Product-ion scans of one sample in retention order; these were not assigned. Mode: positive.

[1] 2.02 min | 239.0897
{194.9434, 1000}|{217.9594, 999}|{89.0602, 985}|{239.0895, 752}|{133.0858, 452}|{105.0337, 196}|{84.9611, 179}|{103.0769, 171}|{221.1196, 165}|{163.0772, 137}|{81.0711, 135}|{193.9502, 133}|{95.0868, 129}|{109.1028, 124}|{216.0554, 80}|{133.1025, 67}|{181.0872, 67}|{83.0865, 66}|{215.9664, 64}|{93.0712, 64}|{218.9317, 62}|{192.9505, 58}|{107.0865, 57}|{195.1245, 57}|{200.9204, 54}|{95.0505, 53}|{216.9659, 51}|{177.0925, 50}|{193.0881, 50}|{216.8952, 49}|{176.9343, 49}|{212.9559, 49}|{139.0770, 48}|{193.1252, 48}|{121.1025, 48}|{223.0982, 47}

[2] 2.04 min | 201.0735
{201.0762, 1000}|{94.0418, 274}|{177.9565, 234}|{155.9769, 204}|{128.9510, 202}|{146.9613, 190}|{129.1403, 174}|{137.9867, 158}|{148.9773, 144}|{112.1124, 135}|{114.0565, 125}|{131.9757, 116}|{84.9610, 104}|{184.1355, 81}|{195.9463, 80}|{138.9876, 78}|{156.9846, 78}|{196.9425, 76}|{95.0865, 62}|{81.0709, 45}|{148.0199, 45}|{123.0815, 44}|{158.9628, 44}|{86.0612, 43}|{125.9621, 43}|{113.9647, 43}|{132.9703, 40}|{161.0978, 40}|{132.9603, 39}|{177.9814, 39}|{137.9654, 37}|{135.9466, 37}|{88.0770, 37}|{147.9652, 36}|{109.1024, 36}|{130.9677, 35}

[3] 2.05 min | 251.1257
{251.1250, 1000}|{228.9133, 582}|{200.9188, 375}|{246.9235, 288}|{197.1176, 266}|{218.9294, 223}|{104.1084, 163}|{208.9864, 131}|{84.9608, 118}|{184.9612, 108}|{224.9019, 101}|{117.9988, 64}|{141.0560, 62}|{196.0630, 61}|{95.0868, 61}|{229.9323, 57}|{99.9880, 55}|{117.0557, 54}|{224.0937, 51}|{121.1021, 50}|{182.9102, 46}|{211.1463, 46}|{98.9856, 46}|{87.0454, 45}|{232.9310, 44}|{206.9835, 43}|{233.1188, 43}|{229.0768, 42}|{147.0812, 42}|{247.0886, 42}|{193.0875, 41}|{210.9527, 40}|{175.0775, 39}|{179.1082, 38}|{95.0501, 38}|{163.0766, 38}

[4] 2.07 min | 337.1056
{299.0667, 1000}|{296.1557, 410}|{143.1192, 278}|{315.8888, 277}|{109.1027, 276}|{301.1463, 238}|{184.0843, 207}|{138.0970, 179}

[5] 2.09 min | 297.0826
{283.0302, 1000}|{232.9315, 366}|{250.9420, 293}|{281.0568, 287}|{284.0353, 280}|{91.0588, 242}|{267.0035, 235}|{135.0452, 176}|{87.0448, 119}|{225.0455, 100}|{114.9622, 93}|{161.0612, 91}|{274.9197, 81}|{107.0867, 77}|{256.9113, 77}|{99.0454, 73}|{84.9608, 71}|{89.0610, 68}|{125.0612, 68}|{200.9207, 68}|{109.1023, 68}|{191.1096, 65}|{176.9396, 64}|{228.9164, 62}|{95.0866, 61}|{246.9250, 53}|{121.0660, 52}|{282.0558, 52}|{81.0708, 49}|{187.0349, 48}|{141.9606, 48}|{151.0778, 47}|{268.0046, 47}|{143.1843, 47}

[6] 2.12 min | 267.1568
{244.0853, 1000}|{244.8859, 503}|{216.8945, 280}|{262.1000, 249}|{98.9857, 244}|{136.0634, 204}|{95.0871, 195}|{122.0287, 186}|{249.1508, 171}|{99.0455, 168}|{147.0458, 164}|{256.9445, 159}|{220.9088, 157}|{234.9058, 156}|{226.0779, 134}|{251.1289, 132}|{191.1086, 82}|{135.0817, 77}|{97.1027, 65}|{125.0976, 65}|{83.0866, 64}|{120.0822, 63}|{93.0710, 63}|{220.8892, 61}|{136.0766, 60}|{81.0712, 60}|{245.8881, 60}|{121.1028, 59}|{179.0726, 59}|{221.9098, 54}|{245.0912, 52}|{105.0709, 51}|{161.0977, 51}|{151.0401, 50}|{175.1139, 49}|{89.0610, 48}

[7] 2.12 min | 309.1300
{277.1042, 1000}|{175.0756, 515}|{204.0779, 279}|{265.1826, 168}|{278.1119, 162}|{286.9350, 157}|{137.0611, 139}|{291.1269, 89}|{147.0460, 83}|{247.1354, 82}|{191.1086, 81}|{95.0502, 79}|{85.0300, 77}|{268.9797, 76}|{224.2321, 73}|{149.0271, 68}

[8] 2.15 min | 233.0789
{233.0817, 1000}|{210.9509, 598}|{84.9611, 519}|{207.0575, 439}|{117.9980, 432}|{99.9883, 430}|{113.9641, 358}|{193.1340, 323}|{228.9645, 297}|{88.0230, 249}|{163.0296, 217}|{206.9816, 204}|{131.9748, 141}|{176.9402, 116}|{193.9317, 114}|{173.0976, 110}|{175.0770, 108}|{158.9289, 108}|{153.0923, 107}|{204.9365, 104}|{189.0446, 100}|{179.1081, 96}|{175.1135, 90}|{159.0818, 82}|{217.1074, 81}|{194.9467, 79}|{211.9436, 78}|{107.0869, 77}|{81.0708, 76}|{173.0838, 74}|{199.0979, 73}|{187.1136, 71}|{222.9458, 69}|{229.9985, 68}|{181.0882, 66}|{111.0814, 62}

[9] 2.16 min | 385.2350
{385.2351, 1000}|{232.9313, 70}|{273.0316, 65}|{151.0395, 62}|{86.0974, 56}|{89.0609, 55}|{287.1313, 49}|{250.9410, 44}|{225.0772, 43}|{110.0725, 37}|{151.8188, 37}|{116.0728, 37}|{99.0805, 31}|{241.2177, 31}

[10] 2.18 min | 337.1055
{299.0659, 1000}|{315.8880, 546}|{83.0868, 487}|{95.0867, 396}|{109.0657, 349}|{265.0416, 346}|{296.1553, 327}|{120.0823, 319}|{227.1092, 318}|{256.2686, 304}|{80.9494, 294}|{121.1027, 294}|{167.0135, 283}|{240.9585, 276}|{321.3210, 269}|{84.0820, 250}|{97.1021, 239}|{98.0335, 233}

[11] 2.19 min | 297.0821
{283.0299, 1000}|{267.0037, 340}|{284.0360, 303}|{232.9317, 282}|{281.0556, 267}|{87.0454, 253}|{250.9427, 223}|{91.0588, 180}|{84.9610, 104}|{99.0453, 82}|{285.0317, 82}|{256.9119, 81}|{239.0714, 78}|{228.9155, 75}|{274.9198, 75}|{93.0708, 74}|{161.0619, 70}|{89.0610, 69}|{95.0866, 64}|{109.1022, 62}|{107.0864, 58}|{121.0301, 58}|{83.0867, 55}|{133.0874, 55}|{81.0711, 52}|{114.9624, 51}|{279.1215, 50}|{252.9172, 50}|{136.1283, 48}|{157.0846, 43}|{97.1020, 43}|{119.0869, 40}|{103.0768, 39}

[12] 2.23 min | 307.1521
{307.1566, 1000}|{289.1474, 81}|{109.0658, 33}|{120.0821, 31}|{84.9610, 31}|{291.1261, 31}|{289.1147, 28}|{263.1273, 25}|{84.0817, 25}|{112.0057, 23}|{163.9066, 21}|{97.0298, 21}|{173.0988, 21}|{101.0608, 21}|{107.9725, 18}

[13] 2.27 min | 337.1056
{337.1105, 1000}|{299.0657, 68}|{86.0977, 67}|{296.1540, 36}|{315.8907, 30}|{81.0709, 24}|{324.7031, 22}|{110.9248, 21}|{227.1103, 20}|{321.1397, 20}|{313.2116, 20}|{97.1027, 19}|{120.0819, 19}|{83.0868, 17}

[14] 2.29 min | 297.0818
{283.0298, 1000}|{232.9279, 501}|{284.0352, 355}|{281.0559, 329}|{250.9428, 324}|{275.0843, 296}|{91.0588, 282}|{87.0453, 263}|{267.0030, 247}|{84.9606, 166}|{215.0613, 116}|{256.9114, 111}|{95.0867, 105}|{107.0867, 105}|{133.0664, 97}|{255.9138, 97}|{233.0720, 92}|{167.0564, 89}|{105.0714, 83}|{114.9626, 81}|{225.0440, 74}|{83.0868, 70}|{222.9445, 70}|{274.9216, 70}|{109.1026, 69}|{81.0709, 67}|{161.0621, 67}|{174.2195, 66}|{228.9162, 66}|{119.0866, 64}|{116.0322, 61}|{233.1084, 61}|{137.0612, 60}|{173.0971, 60}|{135.0458, 58}|{282.0546, 57}

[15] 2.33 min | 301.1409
{301.1407, 1000}|{257.0901, 268}|{86.0976, 231}|{160.1352, 229}|{89.0608, 180}|{280.1034, 131}|{133.0869, 94}|{261.1868, 94}|{256.8855, 78}|{278.9025, 78}|{283.1776, 72}|{97.0663, 69}|{146.1189, 68}|{161.1351, 64}|{165.0903, 64}|{84.9606, 60}|{297.0703, 54}|{229.9611, 51}

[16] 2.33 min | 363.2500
{149.0233, 1000}|{219.1489, 184}|{120.0823, 148}|{150.0276, 53}|{99.1180, 52}|{95.0501, 36}|{279.9701, 31}|{211.0473, 31}|{81.0711, 30}|{347.1860, 28}|{347.1491, 28}|{89.0610, 26}|{84.9608, 26}|{178.9867, 24}|{247.1467, 23}|{108.9807, 23}|{258.1579, 23}|{128.8733, 20}|{95.0873, 20}

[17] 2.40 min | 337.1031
{149.0722, 1000}|{296.1547, 982}|{120.0819, 690}|{299.0646, 677}|{204.1263, 557}|{309.1161, 502}|{279.1018, 476}|{315.8876, 464}|{143.1197, 454}|{203.1090, 438}|{137.0613, 381}|{97.1028, 363}|{81.0712, 346}|{109.0658, 339}|{84.9608, 313}|{135.0821, 309}|{149.0619, 293}|{85.0658, 293}|{107.0865, 291}|{233.7346, 289}

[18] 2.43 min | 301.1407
{301.1411, 1000}|{257.0899, 322}|{89.0609, 113}|{84.9611, 101}|{137.0606, 99}|{280.1050, 99}|{278.8988, 86}|{279.1104, 76}|{107.0870, 74}|{133.0874, 71}|{145.1027, 70}|{256.8837, 69}|{237.9128, 66}|{138.0931, 61}|{116.9680, 61}|{181.0876, 60}|{289.0527, 59}|{86.0978, 59}|{265.1440, 59}|{179.1076, 59}|{266.1536, 54}|{191.1093, 52}|{96.9823, 51}

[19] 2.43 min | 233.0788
{233.0782, 1000}|{210.9503, 685}|{99.9874, 547}|{84.9602, 406}|{228.9610, 373}|{117.9977, 370}|{207.0571, 314}|{175.0777, 312}|{193.1338, 275}|{113.9650, 260}|{193.9323, 217}|{163.0299, 211}|{179.1081, 160}|{189.0445, 122}|{211.9434, 118}|{119.0870, 108}|{135.0813, 103}|{211.9868, 87}|{95.0867, 84}|{131.9758, 84}|{176.9399, 84}|{88.0227, 83}|{189.1294, 82}|{158.9289, 78}|{159.1190, 78}|{175.1140, 77}|{204.9348, 77}|{215.1458, 77}|{188.9701, 76}|{229.9301, 75}|{84.9564, 75}|{206.9807, 75}|{186.0926, 68}|{217.1073, 65}|{105.0343, 64}|{174.1304, 61}

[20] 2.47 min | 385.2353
{385.2346, 1000}|{232.9310, 42}|{287.1303, 40}|{140.0700, 35}|{84.0820, 34}|{288.1790, 28}|{250.9424, 27}|{288.1333, 25}|{86.0972, 24}|{87.0453, 21}|{89.0608, 19}|{123.0434, 19}

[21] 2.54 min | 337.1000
{149.0708, 1000}|{296.1556, 295}|{299.0675, 257}|{137.0613, 248}|{95.0867, 143}|{89.0610, 112}|{319.1583, 107}|{133.0869, 91}|{150.0759, 84}|{177.0555, 81}|{151.0400, 73}|{273.1526, 70}|{81.0711, 67}|{143.0720, 66}|{110.0724, 66}|{99.0451, 62}|{110.9084, 59}|{114.0932, 56}|{148.0894, 54}

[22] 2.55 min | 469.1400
{469.1454, 1000}|{84.0822, 165}|{140.0700, 153}|{309.1702, 56}|{401.2754, 42}|{129.1041, 38}|{128.0411, 38}|{277.9909, 36}|{100.9436, 35}|{347.0133, 35}|{133.0872, 34}

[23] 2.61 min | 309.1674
{309.1668, 1000}|{175.0752, 69}|{291.1619, 52}|{137.0617, 27}|{147.0820, 27}|{265.1830, 15}|{107.0869, 14}|{293.1781, 12}|{123.0819, 11}|{101.0613, 11}|{119.0869, 11}|{292.1625, 10}|{149.0974, 10}|{231.1405, 10}|{93.0708, 10}|{105.0708, 10}|{95.0866, 10}|{245.1558, 10}|{91.0555, 10}|{95.0504, 9}|{135.0816, 9}|{121.1025, 9}|{247.1358, 9}|{286.9324, 9}|{114.9628, 9}|{99.0455, 8}|{191.1082, 8}|{273.1499, 8}|{159.1184, 8}|{109.1022, 8}|{95.9052, 8}|{215.1090, 8}|{81.0711, 7}|{125.0976, 7}|{83.0867, 6}

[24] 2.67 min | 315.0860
{315.0859, 1000}|{300.0623, 168}|{149.0596, 109}|{299.0565, 52}|{160.1332, 35}|{301.0661, 33}|{285.0436, 29}|{86.0978, 25}|{129.1037, 21}|{105.0348, 18}|{225.0461, 18}|{150.0643, 17}|{223.0652, 13}|{99.0450, 12}|{177.0929, 10}|{183.1040, 10}|{133.0663, 9}|{107.0867, 8}|{137.0613, 6}|{151.0770, 6}|{95.0506, 5}|{275.0987, 5}|{271.1718, 5}|{271.1349, 5}|{299.0920, 5}|{275.1286, 5}|{231.0677, 5}

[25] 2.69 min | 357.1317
{137.0597, 1000}|{86.0969, 1000}|{199.1805, 624}|{203.0701, 354}|{227.1788, 307}|{175.0755, 229}|{151.0388, 216}|{161.0598, 179}|{177.0572, 177}|{277.0859, 170}|{215.0709, 167}|{147.0460, 148}|{91.0589, 136}|{138.0647, 126}|{309.1155, 124}|{245.1889, 121}|{153.0565, 113}|{307.1016, 113}|{279.1050, 92}|{204.0759, 82}|{191.0729, 56}|{278.0929, 56}|{327.1267, 54}|{347.8540, 54}|{179.0721, 53}|{233.0837, 53}|{321.1162, 52}|{165.0562, 51}|{294.0926, 49}|{249.0938, 49}|{187.0774, 49}|{89.0608, 47}|{173.0617, 46}|{149.0609, 45}|{131.0503, 45}|{125.0609, 44}

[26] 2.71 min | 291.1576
{291.1619, 1000}|{269.0508, 315}|{227.1463, 178}|{245.1543, 129}|{267.8871, 123}|{273.1529, 105}|{251.0437, 100}|{228.9171, 96}|{255.1399, 43}|{249.1878, 41}|{135.0816, 38}|{81.0709, 36}|{246.9267, 36}|{273.1185, 34}|{275.1287, 33}|{123.0818, 32}|{268.0606, 31}|{175.1131, 31}|{285.8966, 31}|{233.1203, 31}|{228.1489, 30}|{145.1023, 30}|{229.1609, 30}|{173.0988, 29}|{173.1362, 28}|{185.1345, 27}|{84.9610, 27}|{140.0692, 27}|{247.1363, 25}|{93.0710, 25}|{137.0609, 25}|{99.0454, 24}|{119.0507, 24}|{163.0763, 23}|{131.0870, 23}|{107.0868, 23}

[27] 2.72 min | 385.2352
{385.2352, 1000}|{287.1298, 37}|{232.9313, 37}|{101.0609, 36}|{140.0689, 35}|{137.0613, 25}|{250.9414, 22}|{109.0295, 21}|{87.0451, 21}|{115.0763, 20}|{86.0976, 19}|{107.0496, 19}|{85.0295, 18}|{210.2025, 18}

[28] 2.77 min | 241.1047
{241.1044, 1000}|{168.0573, 269}|{105.0338, 250}|{194.9435, 73}|{217.9593, 62}|{186.0707, 54}|{127.0367, 34}|{95.0869, 28}|{107.0871, 18}|{137.0602, 18}|{223.1361, 16}|{99.0457, 16}|{200.2024, 15}|{169.0632, 10}|{91.0554, 10}|{95.0504, 10}|{109.1023, 10}|{81.0709, 10}|{123.0813, 9}|{145.1022, 9}|{97.0658, 8}|{197.0141, 8}|{106.0384, 8}|{163.1134, 8}|{181.1237, 7}|{133.1024, 7}|{83.0867, 7}|{121.0654, 7}|{84.9608, 6}|{131.0869, 6}|{183.1029, 6}|{195.9452, 6}|{135.0820, 6}|{151.0324, 6}|{113.9649, 6}|{139.9836, 6}

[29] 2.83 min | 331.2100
{331.2092, 1000}|{149.0596, 99}|{223.0668, 31}|{287.2047, 30}|{269.1940, 28}|{86.0978, 27}|{315.1999, 26}|{241.1993, 25}|{95.0869, 22}|{308.9055, 21}|{197.1336, 13}|{225.0452, 12}|{145.1023, 12}|{285.1891, 11}|{119.0867, 11}|{315.1632, 11}|{160.1353, 10}|{159.1185, 10}|{133.1029, 9}|{107.0867, 9}|{207.1247, 9}|{135.0821, 9}|{137.0612, 9}|{291.1596, 9}|{81.0712, 9}|{151.0764, 8}|{295.1720, 8}|{215.1455, 8}|{285.1171, 8}|{313.1831, 8}|{273.1163, 8}|{287.1726, 8}|{251.0031, 8}|{163.0772, 7}|{173.0967, 7}|{251.1818, 7}

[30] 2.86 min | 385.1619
{385.1617, 1000}|{137.0598, 88}|{159.0436, 61}|{163.0774, 30}|{315.2006, 27}|{133.0662, 25}|{287.2044, 23}|{205.1350, 23}|{297.1893, 23}|{251.1829, 12}|{107.0866, 12}|{295.1361, 11}|{269.1924, 11}|{87.0455, 10}|{86.0975, 10}|{151.0882, 9}|{160.0464, 9}|{151.0768, 8}|{111.0451, 8}|{95.0863, 8}|{232.9293, 8}|{79.0553, 8}|{151.0401, 7}|{93.0711, 7}|{333.2111, 7}|{121.1023, 7}|{159.1182, 7}|{287.1304, 7}|{227.0696, 7}|{83.0504, 6}|{187.1137, 6}|{81.0712, 6}|{214.8217, 6}|{163.0655, 6}|{113.0611, 5}|{163.1130, 5}

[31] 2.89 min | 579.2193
{579.2195, 1000}|{549.2088, 114}|{204.0788, 51}|{550.2102, 49}|{159.0417, 39}|{175.0393, 24}|{91.0588, 23}|{140.0700, 20}|{215.0713, 19}|{137.0611, 11}|{89.0609, 10}|{397.1317, 8}|{219.0652, 8}|{385.1681, 8}|{357.0708, 7}|{86.0977, 7}|{356.0758, 7}|{205.0819, 6}|{285.0174, 6}|{129.1037, 6}|{384.1571, 6}|{189.0543, 6}|{355.0695, 6}|{151.0407, 5}|{563.2371, 5}

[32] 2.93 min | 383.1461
{383.1465, 1000}|{291.1589, 831}|{137.0613, 223}|{120.0810, 127}|{175.0775, 118}|{352.1327, 118}|{110.0728, 105}|{167.1090, 88}|{353.1413, 79}|{285.1879, 78}|{107.0870, 74}|{292.1665, 68}|{159.0433, 63}|{119.0868, 43}|{86.0974, 42}|{331.1953, 41}|{245.1567, 39}|{175.1135, 38}|{105.0709, 35}|{347.1911, 34}|{176.0803, 33}|{213.0924, 32}|{227.1447, 31}|{138.0649, 30}|{319.1967, 28}|{189.0933, 28}|{323.1292, 28}|{81.0711, 28}|{222.1534, 27}|{149.0617, 27}|{89.0607, 26}|{289.1848, 26}|{109.0658, 26}|{317.1221, 24}|{173.0983, 24}|{83.0502, 23}

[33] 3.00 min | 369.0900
{369.0934, 1000}|{91.0580, 700}|{137.0598, 677}|{285.0095, 565}|{124.0871, 470}|{355.0700, 338}|{151.0408, 309}|{161.0620, 235}|{268.1958, 134}|{124.1136, 128}|{151.0879, 126}|{303.0245, 113}|{257.1889, 77}|{218.0574, 71}|{86.0977, 69}|{351.1630, 67}|{83.0502, 64}|{187.0767, 64}|{268.9809, 62}|{121.0660, 62}|{133.0663, 54}|{189.0929, 49}|{167.1087, 49}|{95.0870, 47}|{150.0796, 44}|{339.0905, 42}|{138.0641, 41}|{286.2057, 40}|{267.8890, 40}|{161.0987, 39}|{81.0708, 39}|{107.0867, 38}|{201.0566, 37}|{142.1240, 36}|{151.0772, 36}|{163.0778, 34}

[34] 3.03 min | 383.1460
{158.1198, 1000}|{137.0613, 771}|{120.0823, 669}|{110.0729, 581}|{367.1542, 349}|{331.1950, 314}|{107.0866, 313}|{285.1895, 296}|{319.1962, 277}|{86.0975, 277}|{253.1020, 267}|{105.0711, 260}|{353.1415, 233}|{99.0451, 216}|{131.0870, 216}|{81.0709, 216}|{84.0818, 215}|{365.1989, 206}|{229.1621, 205}|{301.1822, 203}|{149.0972, 197}|{329.1779, 197}|{245.1563, 178}|{124.1134, 178}|{343.1903, 175}|{167.1084, 174}|{360.2521, 168}|{109.0663, 167}|{365.1509, 164}|{163.1140, 164}|{147.0450, 163}|{119.0869, 161}|{283.1720, 159}|{173.0618, 154}|{341.1769, 152}|{201.0915, 148}

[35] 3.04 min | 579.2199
{579.2194, 1000}|{159.0415, 103}|{91.0588, 23}|{384.1603, 21}|{382.1423, 16}|{204.0773, 12}|{383.1490, 10}|{89.0610, 10}|{175.0380, 10}|{357.0718, 10}|{140.0698, 9}|{84.0821, 9}|{397.1684, 9}|{137.0613, 9}|{355.0758, 8}|{133.0871, 8}|{167.0577, 8}|{549.2181, 7}|{149.0457, 6}|{367.1202, 6}|{185.0997, 6}|{337.1073, 5}|{369.1322, 5}|{382.0979, 5}|{299.0664, 5}

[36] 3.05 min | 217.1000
{194.9433, 1000}|{189.0910, 604}|{201.0910, 269}|{172.9543, 257}|{159.1190, 197}|{174.0677, 184}|{159.0827, 170}|{131.0854, 160}|{190.9555, 120}|{212.9565, 114}|{203.1456, 111}|{195.9458, 103}|{122.0208, 97}|{141.0717, 94}|{157.0285, 93}|{155.0725, 91}|{157.0669, 88}|{175.0775, 88}|{173.0834, 87}|{95.0872, 80}|{154.9435, 78}|{161.0978, 78}|{105.0714, 77}|{81.0713, 77}|{193.9505, 75}|{129.0717, 74}|{149.0133, 65}|{183.1030, 56}|{119.0871, 45}|{111.0454, 44}|{199.1509, 43}|{172.9425, 43}|{169.0668, 43}|{177.0086, 43}|{107.0870, 41}|{91.0554, 39}

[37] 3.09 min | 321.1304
{299.0608, 1000}|{231.1419, 498}|{257.1937, 457}|{263.1318, 418}|{189.1297, 361}|{217.1245, 353}|{303.1964, 303}|{303.1635, 233}|{275.2032, 225}|{259.1707, 221}|{290.0836, 203}|{105.0712, 200}|{259.1364, 191}|{107.0866, 188}|{135.0817, 185}|{109.1025, 184}|{173.1343, 180}|{119.0870, 179}|{215.1091, 178}|{300.0659, 178}|{137.0610, 173}|{95.0503, 173}|{251.0587, 172}|{95.0866, 168}|{123.0817, 167}|{147.1181, 165}|{305.1779, 161}|{277.1470, 159}|{175.1139, 156}|{161.1341, 154}|{99.0456, 151}|{159.1180, 150}|{189.0927, 150}|{275.1669, 146}|{258.8912, 145}|{83.0504, 145}

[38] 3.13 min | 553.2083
{137.0598, 1000}|{161.0597, 295}|{219.1051, 245}|{285.1118, 236}|{353.1383, 177}|{335.1270, 144}|{151.0752, 143}|{257.0804, 113}|{189.0935, 86}|{138.0649, 85}|{151.0410, 74}|{303.1063, 71}|{149.0618, 70}|{199.0783, 69}|{286.1205, 69}|{253.0893, 67}|{297.1163, 65}|{213.0935, 59}|{381.1379, 57}|{175.0761, 50}|{179.0724, 36}|{333.0660, 34}|{163.0767, 34}|{140.0697, 33}|{354.1461, 32}|{336.1362, 30}|{159.0816, 29}|{459.1829, 29}|{177.0568, 28}|{89.0609, 26}|{287.1317, 26}|{191.0719, 25}|{187.0773, 24}|{86.0974, 24}|{229.0892, 24}|{447.3523, 23}

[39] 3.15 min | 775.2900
{775.2928, 1000}|{159.0415, 630}|{397.1630, 300}|{175.0366, 281}|{580.2280, 110}|{398.1687, 84}|{428.1815, 83}|{384.1614, 64}|{356.1293, 57}|{581.2460, 51}|{746.3000, 44}|{204.0793, 40}|{411.1839, 40}|{745.2902, 37}|{176.0416, 21}|{399.1383, 20}|{429.1928, 20}|{427.1793, 18}|{160.0468, 17}|{400.1411, 17}|{579.2271, 17}|{403.2156, 16}|{395.1522, 16}|{413.1621, 16}|{426.1698, 14}|{220.0722, 14}|{396.1528, 14}

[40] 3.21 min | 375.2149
{375.2148, 1000}|{357.2034, 491}|{137.0597, 316}|{358.2064, 145}|{339.1996, 69}|{151.0390, 49}|{257.1754, 48}|{138.0632, 45}|{163.0774, 33}|{175.0775, 31}|{340.2022, 27}|{189.0940, 26}|{233.0839, 24}|{357.1644, 21}|{359.1861, 15}|{357.1397, 14}|{109.0661, 14}|{203.0722, 12}|{149.0616, 12}|{311.1323, 12}|{129.0708, 12}|{107.0867, 11}|{99.0455, 11}|{81.0709, 11}|{125.0609, 11}

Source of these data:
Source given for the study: Homo sapiens
Instrument: Q Exactive
Preparation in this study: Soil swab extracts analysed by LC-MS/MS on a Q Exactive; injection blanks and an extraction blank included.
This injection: material: soil beneath corpse left hip; setting: pine forest; time: 2 days since placement; health: pre rupture; treatment: corpse decomposition
Title: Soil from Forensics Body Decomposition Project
